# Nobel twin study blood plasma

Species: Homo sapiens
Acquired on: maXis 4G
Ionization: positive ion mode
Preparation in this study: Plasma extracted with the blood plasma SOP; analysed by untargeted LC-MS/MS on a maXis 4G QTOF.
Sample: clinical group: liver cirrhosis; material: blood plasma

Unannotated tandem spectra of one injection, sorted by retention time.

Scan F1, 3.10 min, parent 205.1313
205.1329:100 196.0450:5 193.0818:6 187.0655:8 179.1300:5 178.1222:30 178.0509:4 175.9836:6 171.0708:6 163.0311:5 155.0874:3 145.1010:12 131.0020:4 98.9894:6

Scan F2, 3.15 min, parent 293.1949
293.1914:41 280.1893:45 257.1183:43 248.1140:59 243.1303:29 230.1064:100 214.0005:27 212.0972:88 211.2676:25 211.1293:85 206.1262:25 194.0849:76 193.1256:54 184.1221:29 156.1374:40 123.0403:31 102.0943:23 84.0792:25

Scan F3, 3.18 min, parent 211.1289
211.1293:25 187.0073:13 186.1497:13 175.1516:14 167.0109:15 151.0718:12 150.9342:13 150.0607:16 149.0608:100 144.1054:15 139.0017:16 135.0430:12 115.9581:12 113.0256:15 107.0843:12 106.0374:12 105.0324:29 84.9599:13

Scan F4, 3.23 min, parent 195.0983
195.0965:100 172.9793:9 167.1208:15 154.0984:13 152.0422:11 147.0433:12 137.9226:7 137.1805:5 137.0911:10 137.0508:11 136.9121:6 135.0839:11 135.0483:26 133.0892:18 119.9461:11 106.9864:10 89.0146:8 80.9939:10

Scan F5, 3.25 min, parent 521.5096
516.4954:18 510.2207:18 508.5160:18 507.9937:27 507.4945:100 507.4344:20 499.5030:24 498.9912:56 498.4890:41 479.9656:18 404.4813:20 387.7460:15 330.1243:15 302.1678:17 302.1403:16 293.1324:18 227.1789:24 201.0118:16

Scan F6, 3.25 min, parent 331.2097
331.2141:100 312.1899:17 307.0578:17 291.2698:16 268.9154:14 255.1675:23 255.1120:29 253.1951:16 207.1293:18 202.0889:18 188.0732:19 169.0580:19 143.0917:15 142.0877:17 137.1316:15 132.9576:17 123.0784:14 81.0671:14

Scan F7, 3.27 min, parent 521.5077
508.0009:15 507.5023:65 498.9992:23 498.4969:100 498.3015:19 478.7860:13 460.1636:14 456.0598:13 454.9347:25 451.5048:13 383.0463:13 375.0776:17 348.1602:13 284.9801:13 271.8513:16 251.0770:15 213.0674:15 147.1197:15

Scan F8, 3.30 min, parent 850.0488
850.0467:17 809.0122:34 808.0021:100 675.9854:10 652.6496:7 593.3441:7 583.9744:9 523.9550:11 480.8993:6 320.9872:8 299.9253:10 279.9558:7 259.9465:7 236.9434:7 228.9097:11 227.9246:9 191.0608:6 165.9466:7

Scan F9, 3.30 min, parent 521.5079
516.5028:17 508.4978:17 508.0030:16 507.5036:100 503.5096:15 498.9977:22 498.4855:92 451.4893:21 442.4788:19 441.0527:16 423.2449:17 420.0533:17 343.1223:17 341.1090:18 328.8773:17 322.9251:19 286.9858:17 211.1234:15

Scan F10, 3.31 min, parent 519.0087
513.0113:12 511.5035:13 509.9988:13 507.4927:48 498.4947:100 498.4444:13 482.9655:12 451.4969:27 423.8853:14 405.2804:13 383.2077:17 382.1420:13 362.4003:12 350.9815:12 320.9072:13 309.1843:14 202.8449:15 85.0286:13

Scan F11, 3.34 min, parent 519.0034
507.4964:100 507.4423:22 498.4925:88 489.4806:13 472.9111:13 456.2953:13 363.0750:17 340.9308:14 299.0576:13 276.1703:14 245.1521:14 230.0720:17 228.1363:17 214.1112:15 145.1024:13 142.9387:31 110.0720:15 84.0838:14

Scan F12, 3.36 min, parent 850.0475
850.0480:18 809.0000:24 808.0031:100 807.8672:4 676.9832:5 675.9664:6 655.9833:4 583.9780:6 491.9565:5 471.9580:5 459.1422:4 371.0872:5 348.9772:4 337.9438:4 245.9321:6 227.9224:8 212.9157:4 137.0782:4

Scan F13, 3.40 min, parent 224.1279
224.1297:100 221.0028:17 203.1102:11 195.0883:21 184.9597:12 182.9856:11 182.1328:15 171.0153:14 159.9760:15 152.1061:12 149.0213:22 144.9606:12 143.0023:13 138.9857:11 134.9829:11 133.1016:11 113.9640:24 111.0808:14

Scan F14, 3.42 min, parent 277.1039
277.1055:100 275.1783:4 237.1123:4 235.1738:6 235.0181:6 232.1679:8 226.0475:5 225.0415:2 208.0317:6 205.9670:7 178.0948:4 149.0226:2 131.9471:4 105.0747:8 95.0863:4

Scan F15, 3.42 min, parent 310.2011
310.1989:100 272.0901:7 265.0783:7 251.1646:7 251.1301:9 247.2027:8 238.1195:9 237.1123:8 193.1430:7 187.0380:9 167.1463:7 163.0797:8 135.0024:8 128.9830:7 123.1184:9 117.0911:7 101.9631:7 85.0276:74

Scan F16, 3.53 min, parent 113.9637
113.9632:100 111.0208:12 100.9434:5 90.9490:11

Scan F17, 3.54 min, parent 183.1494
183.1528:90 174.0628:12 164.0764:22 164.0402:15 163.0240:12 160.9882:12 160.9305:13 159.9688:33 156.1405:100 149.0075:11 143.1237:12 141.9605:74 136.0748:17 131.9830:15 131.9669:14 124.0838:13 122.0709:14 97.9897:15

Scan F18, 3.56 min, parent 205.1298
205.1311:100 188.9700:9 183.0113:6 182.1333:9 181.1299:5 163.9378:8 163.1094:8 163.0741:5 163.0219:10 159.1198:14 144.0485:13 128.9528:8 127.0974:8 120.9941:6 119.0868:9 117.0569:5

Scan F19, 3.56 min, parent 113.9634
113.9632:100 112.0467:10 102.0063:7 100.9433:5

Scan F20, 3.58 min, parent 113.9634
113.9645:100 96.0494:12 90.9464:20 89.9850:13 85.0642:15 85.0273:11

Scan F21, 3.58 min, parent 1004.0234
944.9914:26 943.9913:100 833.1285:12 758.0969:9 746.8963:10 733.2192:9 716.5370:14 599.6437:9 584.8994:9 584.5234:13 564.7672:9 522.0624:8 441.2727:9 434.0548:9 415.3108:10 133.1002:10 88.1103:12 83.0220:9

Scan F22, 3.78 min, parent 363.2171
363.2188:100 361.1971:95 320.8971:13 311.1352:12 300.1657:13 291.9251:13 256.1259:15 220.8610:12 209.1324:13 203.1431:13 203.0590:18 202.1101:21 201.1300:14 163.1134:32 155.0864:13 149.0944:13 135.1227:13 121.0639:22

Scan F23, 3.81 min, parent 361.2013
361.1972:100 343.0904:14 340.0820:17 337.0395:12 315.1674:12 303.1543:25 291.1064:12 291.0644:14 287.0930:14 250.9709:14 247.0263:31 211.0611:13 173.9985:18 167.0646:14 164.1142:31 141.1292:12 121.1090:16 98.9901:17

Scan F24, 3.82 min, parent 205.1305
205.1328:100 201.0015:14 199.1172:10 184.0060:9 181.1116:6 178.1170:23 177.0601:11 169.0862:16 169.0551:17 168.0339:20 163.1163:95 159.0051:13 153.9617:12 146.1055:18 145.1045:37 145.0155:11 127.0933:12 99.0399:13

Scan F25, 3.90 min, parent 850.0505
850.0443:22 832.8362:5 810.0305:12 809.0162:19 808.0001:100 807.9017:6 807.7144:5 676.9783:5 675.9859:12 564.9634:8 563.9675:5 482.9872:5 375.0919:5 254.9623:4 248.9132:7 243.9360:5 228.9069:10 227.9272:7

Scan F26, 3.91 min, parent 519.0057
509.9984:15 507.4958:55 498.9913:28 498.4929:100 480.9864:20 449.0482:14 436.9934:14 432.1715:14 404.9966:17 404.2314:17 215.0231:16 207.0542:16 195.0559:16 187.1480:15 168.9795:30 163.0166:20 161.1299:14 107.0824:14

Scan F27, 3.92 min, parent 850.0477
850.0551:24 808.9986:9 808.0014:100 796.7912:5 714.7277:5 678.4380:5 675.9811:7 586.9752:5 432.9404:5 347.8531:4 334.9116:4 326.0201:5 317.9403:5 245.9367:11 228.9129:4 215.9641:5 183.9528:4 164.9584:5

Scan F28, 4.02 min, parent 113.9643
113.9641:100 90.9483:22

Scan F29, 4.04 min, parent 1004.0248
991.8796:11 944.9996:24 943.9891:100 943.9166:7 939.4896:6 935.9077:7 893.1650:6 855.0422:6 850.7622:6 790.7725:8 790.6755:7 395.1052:6 376.0545:10 337.2316:6 285.8795:6 214.0903:6 213.0844:8 83.0207:6

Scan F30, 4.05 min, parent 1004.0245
995.6052:17 992.4960:12 987.4495:9 987.0500:10 945.0786:10 944.9833:31 943.9916:100 879.1389:11 792.7131:10 735.1814:11 613.6443:10 598.9595:11 446.9518:10 409.1638:10 403.1890:13 388.8315:9 234.9407:17 128.1133:12

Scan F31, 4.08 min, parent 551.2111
551.2151:72 537.0087:16 526.9907:57 523.9523:18 516.5170:13 507.4995:23 454.2704:15 448.8723:13 380.1692:18 376.1879:27 375.1784:100 329.0191:14 318.2172:13 244.0348:12 219.0966:16 207.1793:12 201.0878:16 115.9599:20

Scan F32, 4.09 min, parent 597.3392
597.3443:100 514.8009:12 478.1460:17 421.3080:19 421.2657:15 420.8028:13 334.9898:12 330.1026:15 298.9669:12 273.0291:14 255.1224:16 211.0783:19 209.0943:13 166.0228:17 157.1003:25 147.1109:21 123.0425:13 84.0817:36

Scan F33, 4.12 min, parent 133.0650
133.0657:100 121.9631:11 115.0365:21 105.0657:24 86.0953:9

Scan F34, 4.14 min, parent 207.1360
207.1377:100 191.0733:67 185.0709:10 182.1261:16 179.9811:7 164.1157:36 148.0504:13 127.1092:12 125.9871:13

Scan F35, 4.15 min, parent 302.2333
302.2295:100 300.2798:12 299.0755:14 275.7499:13 263.0884:12 241.1106:13 228.1165:14 226.1808:13 224.0703:24 191.0977:12 177.1538:13 160.9154:16 156.9985:16 131.9707:12 117.9789:16 109.0641:20 90.9754:14 85.0277:65

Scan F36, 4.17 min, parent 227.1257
227.1256:100 211.1690:4 209.9427:4 209.1223:4 204.9698:5 202.9546:4 185.9813:4 185.1008:13 180.9917:6 168.9843:4 157.0997:4 147.0270:5 143.9991:6 116.0622:4 113.0590:4 109.0637:5 101.0022:4 90.9767:4

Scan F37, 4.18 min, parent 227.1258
227.1256:100 221.2343:8 209.1432:8 204.9621:6 195.0133:7 193.1215:11 191.0799:9 162.1002:8 156.0747:8 149.0977:8 143.1036:6 139.0068:10 133.9809:7 130.8892:4 125.9812:8 113.9594:8 99.0824:8

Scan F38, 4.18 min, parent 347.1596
345.2205:56 345.1581:40 329.1491:48 315.1364:83 311.0472:42 305.1508:76 287.1414:40 269.1300:40 233.1278:100 231.1040:63 216.1011:97 191.0853:63 190.0833:67 174.0947:74 170.0874:54 137.0143:47 123.0855:51 109.1048:42

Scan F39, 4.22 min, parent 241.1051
241.1042:100 230.0785:8 224.9678:8 223.1559:7 218.9660:6 191.0188:9 185.9866:17 183.9380:11 183.0967:5 173.1203:12 159.9687:13 155.9609:9 149.1395:7 141.9535:10 125.0927:10 98.9753:11 97.0641:9 84.9576:8

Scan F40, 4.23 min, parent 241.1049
241.1054:100 224.2109:6 223.1329:6 223.0776:7 218.9656:10 207.1395:8 199.0686:9 189.1284:6 182.0199:6 174.9846:10 165.9779:8 163.0973:4 154.9822:10

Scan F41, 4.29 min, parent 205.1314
205.1328:100 202.9851:35 194.0306:28 181.0433:34 178.1177:60 177.0822:50 169.1277:34 165.0900:32 163.1068:29 163.0552:22 162.9548:26 161.0309:43 158.0068:33 149.0551:27 147.0043:43 124.0859:25 85.0638:32 84.9595:31

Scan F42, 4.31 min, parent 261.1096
261.1113:100 259.1416:4 237.9948:5 215.0593:11 203.1068:7 203.0516:6 195.9553:6 190.0939:8 177.9775:8 177.0024:6 169.9953:5 166.8609:10 161.0312:5 158.9725:6 156.9719:7 147.1176:11 145.0654:9

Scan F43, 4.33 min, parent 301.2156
299.2996:28 299.1488:29 284.2125:35 276.1097:30 275.8147:26 267.0622:26 234.9562:31 234.9147:28 233.0414:32 231.1378:25 211.1300:29 188.0897:57 177.1272:38 142.0855:100 129.0772:27 124.9916:26 121.1000:57 83.0850:51

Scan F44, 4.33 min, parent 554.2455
554.2438:100 538.2876:15 537.2609:14 536.2541:10 521.4456:11 508.2372:10 507.4870:9 502.2195:12 501.2163:10 500.2111:12 498.4947:10 460.5497:10 377.0775:10 277.1433:9 261.0071:8 147.1183:8 117.0655:9 80.9487:10

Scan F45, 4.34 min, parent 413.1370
413.1354:18 411.2248:8 353.1617:11 352.1709:9 351.1663:9 272.2091:13 254.1999:12 253.1958:22 214.1647:8 198.1419:6 197.1280:6 171.1248:7 160.9480:15 156.0846:6 155.0917:6 145.1001:8 144.9377:7 142.9398:100

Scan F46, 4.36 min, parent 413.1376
411.2308:12 367.1807:8 352.1623:10 296.1058:6 272.2087:8 271.2027:7 254.2069:11 253.1990:13 214.1663:17 197.1305:12 179.1060:9 175.1511:6 173.1299:7 169.1022:8 144.9339:9 143.9370:8 142.9373:100 133.1001:9

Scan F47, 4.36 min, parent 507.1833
502.1287:13 485.1712:13 464.1314:17 461.1565:19 459.1077:14 444.1457:19 443.1400:100 407.1263:25 363.1805:13 328.1625:14 234.9511:17 213.9632:14 195.9589:17 194.9296:13 154.9925:16 154.9320:24 142.9410:16 113.9625:22

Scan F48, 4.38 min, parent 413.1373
411.1513:5 395.1589:6 376.9668:5 372.0740:5 357.0816:5 352.1695:9 351.1623:6 345.2348:4 272.2095:6 271.2062:6 254.2014:11 253.2940:5 214.1694:6 157.1058:6 145.0925:4 142.9389:100 131.0872:5 107.0882:5

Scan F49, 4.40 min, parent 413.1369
413.1353:17 411.2238:6 396.2592:8 370.1819:8 355.1555:6 352.1653:8 273.0707:8 272.1851:6 267.1184:12 254.1952:7 225.0162:7 206.0846:8 198.1397:8 171.1002:6 145.1024:9 142.9384:100 136.0460:6 115.9470:8

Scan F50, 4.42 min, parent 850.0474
850.0556:22 810.0013:6 809.0009:25 808.0012:100 677.4133:6 675.9839:16 506.0167:7 412.1718:6 319.9339:9 299.9233:10 248.9208:13 236.9683:8 227.9241:6 216.9331:5 209.0847:7 162.9630:8 133.9839:5 120.0833:5

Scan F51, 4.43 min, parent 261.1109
261.1091:100 256.9699:7 234.1836:4 221.0755:5 216.9658:5 216.1382:9 215.0865:3 207.0895:5 200.1998:7 179.0090:4 177.0915:8 158.9642:7 156.0780:8 150.1302:5 141.9452:8 84.0794:7 82.9415:5 80.9494:7

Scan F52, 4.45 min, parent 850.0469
850.0466:24 847.9432:6 809.0111:24 808.0848:5 807.9985:100 804.7158:5 675.9849:7 655.9616:5 634.3994:5 591.6239:7 563.9654:9 543.9778:6 403.2453:6 388.9909:6 245.9342:6 227.9242:9 198.9654:5 175.9884:10

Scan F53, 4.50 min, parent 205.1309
205.1326:100 178.1210:8 163.1085:6 160.1130:6 146.0676:8 145.0100:5 127.1088:12 125.9837:7 116.9960:10 110.9764:8 100.9325:8 100.0231:10 76.9301:4

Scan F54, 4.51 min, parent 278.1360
278.1355:100 275.1624:5 271.0853:8 261.0465:7 253.0782:7 248.1388:8 240.0832:5 237.1145:9 235.0479:7 217.0536:4 188.9640:9 177.0679:10 171.2007:6 158.9313:7 150.0654:7 148.9049:5 137.0838:9 97.1018:8

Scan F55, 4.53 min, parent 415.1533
415.1476:33 413.2708:12 387.9044:9 377.2519:9 371.0980:15 354.2022:13 354.1795:11 315.3150:10 272.9924:9 245.1133:10 235.0592:12 184.1350:9 163.0444:9 149.0531:9 142.9374:100 114.0658:10 107.0836:9 105.0735:10

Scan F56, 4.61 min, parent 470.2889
470.2946:100 408.0864:9 406.1187:12 402.0109:13 388.9866:7 386.9008:7 355.2711:12 341.0493:8 338.2183:8 324.2292:7 310.9459:6 304.8081:8 248.8650:8 238.9730:9 231.0719:7 205.0879:7 179.0711:7 113.0222:10

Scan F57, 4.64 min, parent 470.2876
470.2924:100 435.0662:15 417.2229:15 413.3639:15 406.4928:14 243.1526:22 227.0961:14 201.0806:21 194.0608:13 189.0550:17 181.1192:13 177.0556:18 169.0837:19 164.9190:36 142.9387:16 129.0868:16 109.0258:16 80.9396:15

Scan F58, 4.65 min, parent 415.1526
415.1498:53 413.2484:8 354.1818:13 341.1648:6 331.0169:5 314.7892:6 274.2228:8 256.2160:8 255.2096:6 255.1863:6 237.1121:7 211.0952:6 175.1183:7 173.0888:5 147.1125:8 142.9384:100 130.0731:6 126.0556:5

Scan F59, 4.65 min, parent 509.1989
504.2013:43 487.1762:27 486.1952:25 466.1395:25 445.1622:100 391.0236:18 345.1548:15 213.9678:31 213.9268:20 211.9312:77 195.9652:29 172.9470:17 154.9303:40 142.9370:28 139.0365:18 138.0445:16 137.0590:18 136.9217:55

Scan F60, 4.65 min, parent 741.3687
644.4133:9 643.4091:8 372.1977:9 371.1898:32 354.1816:12 353.1797:45 274.2236:21 273.2226:66 256.2154:21 255.2117:100 215.1793:20 201.1651:9 199.1486:9 159.1187:15 147.1165:11 145.1018:9 135.1176:10 133.1000:10
